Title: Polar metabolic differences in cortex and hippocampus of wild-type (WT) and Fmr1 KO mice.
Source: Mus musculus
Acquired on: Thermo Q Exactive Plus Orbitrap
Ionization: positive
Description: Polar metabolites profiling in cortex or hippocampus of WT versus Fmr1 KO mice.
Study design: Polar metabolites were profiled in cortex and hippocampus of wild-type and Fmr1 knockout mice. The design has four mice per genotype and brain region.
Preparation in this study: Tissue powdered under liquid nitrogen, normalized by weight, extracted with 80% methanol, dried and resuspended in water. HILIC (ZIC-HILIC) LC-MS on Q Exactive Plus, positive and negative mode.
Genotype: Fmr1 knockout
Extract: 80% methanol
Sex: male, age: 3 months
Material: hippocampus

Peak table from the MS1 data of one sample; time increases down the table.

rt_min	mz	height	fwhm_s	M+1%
0.07	105.954	8.1e5	6	-
0.07	145.985	4.7e5	10	-
0.07	274.097	4.3e5	6	-
0.07	276.095	2.1e5	6	-
0.07	121.966	2.0e5	9	-
0.15	212.105	4.7e4	9	-
0.22	211.126	4.7e4	16	-
0.24	224.914	3.5e5	16	-
0.24	226.912	3.2e5	16	-
0.24	140.070	3.7e4	9	-
0.24	214.216	3.5e4	18	-
0.24	174.055	3.3e4	25	-
0.27	201.204	3.1e4	42	-
0.29	171.157	7.6e4	12	-
0.29	438.167	5.4e4	9	-
0.29	212.104	5.0e4	16	-
0.29	170.165	4.8e4	9	-
0.29	239.248	4.4e4	13	-
0.29	254.247	4.0e4	12	-
0.29	154.097	4.0e4	9	-
0.29	181.097	3.3e4	10	-
0.29	209.190	3.0e4	19	-
0.32	332.185	3.0e4	15	-
0.34	138.128	3.7e4	45	-
0.34	137.096	3.0e4	18	-
0.37	192.159	4.0e4	15	-
0.37	163.098	3.4e4	10	-
0.37	226.107	2.7e4	9	-
0.37	111.081	2.4e4	12	-
0.39	212.105	5.4e4	18	-
0.39	314.269	4.0e4	20	-
0.39	147.076	2.8e4	7	-
0.41	242.247	2.6e4	13	-
0.46	143.039	2.4e4	15	-
0.49	118.123	1.3e5	6	-
0.49	171.156	5.7e4	18	-
0.49	144.066	3.7e4	41	-
0.49	277.179	3.3e4	16	-
0.51	217.106	6.6e4	72	-
0.54	165.139	3.0e4	16	-
0.56	204.138	2.7e4	16	-
0.58	235.205	2.8e4	16	-
0.61	86.061	4.6e5	35	-
0.61	211.126	5.3e4	16	-
0.61	130.065	5.1e4	44	-
0.61	137.065	4.8e4	44	-
0.61	185.082	3.7e4	25	-
0.61	206.067	3.7e4	35	-
0.61	208.133	3.6e4	47	-
0.61	174.112	2.6e4	12	-
0.63	435.167	5.0e5	13	-
0.63	409.271	3.7e5	12	23
0.63	224.914	3.5e5	9	-
0.63	423.130	2.7e5	18	-
0.63	437.164	2.4e5	18	-
0.63	393.297	1.7e5	13	-
0.63	381.120	1.4e5	18	-
0.63	129.048	1.3e5	15	-
0.63	292.073	1.2e5	12	-
0.63	198.079	1.1e5	12	-
0.63	206.025	8.8e4	7	-
0.63	118.083	4.8e4	22	-
0.63	250.093	4.7e4	18	-
0.63	231.149	4.1e4	51	-
0.63	155.082	3.9e4	15	-
0.63	199.131	3.8e4	9	-
0.63	254.247	3.7e4	15	-
0.63	264.195	3.7e4	45	-
0.63	163.086	3.7e4	50	-
0.63	160.097	3.6e4	64	-
0.63	226.216	3.3e4	28	-
0.63	140.070	3.2e4	15	-
0.63	209.154	3.2e4	32	-
0.66	237.196	5.4e4	19	-
0.66	107.061	3.6e4	34	-
0.68	164.093	5.4e4	48	-
0.68	165.048	4.3e4	28	-
0.68	262.143	3.6e4	67	-
0.68	151.075	3.2e4	15	-
0.68	129.070	3.1e4	44	-
0.71	113.108	1.1e6	26	-
0.71	382.041	1.3e5	7	-
0.71	329.071	5.9e4	39	-
0.71	171.143	5.5e4	16	-
0.71	274.274	4.2e4	58	-
0.71	170.060	4.0e4	22	-
0.73	327.073	1.5e5	15	-
0.73	149.074	1.3e5	6	-
0.73	139.075	4.7e4	45	-
0.73	283.175	3.0e4	39	-
0.73	203.052	2.7e4	23	-
0.76	160.103	5.0e4	26	-
0.76	149.082	5.0e4	47	-
0.76	214.159	4.5e4	54	-
0.76	155.118	4.3e4	61	-
0.76	225.138	4.1e4	37	-
0.76	168.066	3.7e4	35	-
0.76	438.168	3.5e4	23	-
0.76	140.070	3.5e4	20	-
0.76	124.112	3.4e4	32	-
